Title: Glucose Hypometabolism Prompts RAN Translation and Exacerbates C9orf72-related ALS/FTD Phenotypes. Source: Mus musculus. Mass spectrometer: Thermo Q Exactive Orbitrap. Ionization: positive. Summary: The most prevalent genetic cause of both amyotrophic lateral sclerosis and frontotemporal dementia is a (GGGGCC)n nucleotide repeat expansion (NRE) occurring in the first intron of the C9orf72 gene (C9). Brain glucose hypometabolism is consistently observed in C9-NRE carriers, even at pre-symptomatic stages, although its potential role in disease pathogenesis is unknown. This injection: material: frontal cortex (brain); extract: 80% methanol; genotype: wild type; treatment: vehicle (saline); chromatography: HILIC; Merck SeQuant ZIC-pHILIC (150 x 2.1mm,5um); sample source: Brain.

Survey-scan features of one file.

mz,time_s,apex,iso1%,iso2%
163.127,26,2.8e4,-,-
170.128,69,4.2e4,-,-
265.176,85,4.0e4,-,-
100.112,95,2.2e5,7,-
104.107,109,1.8e5,-,-
163.139,109,2.2e4,-,-
776.227,110,2.8e4,77,-
554.174,111,7.0e4,51,28
628.191,111,6.2e4,54,36
702.209,111,4.4e4,59,46
686.176,111,2.7e4,61,-
612.159,111,2.5e4,-,-
850.247,111,2.2e4,-,-
371.100,111,2.1e4,-,-
480.155,113,3.5e4,-,-
463.128,113,2.4e4,-,-
399.249,114,7.1e4,-,-
684.200,116,6.6e4,62,-
610.182,116,6.5e4,56,38
640.401,116,4.6e4,94,-
929.572,116,2.6e4,-,-
233.189,116,2.3e4,-,-
537.674,117,2.2e5,76,-
775.481,117,2.1e5,84,-
552.350,117,2.0e5,82,-
819.507,117,1.5e5,74,-
567.025,117,1.5e5,92,-
581.700,117,1.4e5,85,-
449.347,117,1.2e5,26,-
596.376,117,1.1e5,87,-
863.534,117,9.1e4,65,-
611.051,117,7.4e4,91,-
398.240,117,6.2e4,-,-
625.726,117,5.9e4,92,-
885.547,117,5.6e4,76,-
421.315,117,5.2e4,-,-
505.409,117,4.0e4,-,-
907.560,117,3.8e4,110,-
409.279,117,2.7e4,-,-
687.430,118,3.8e5,66,-
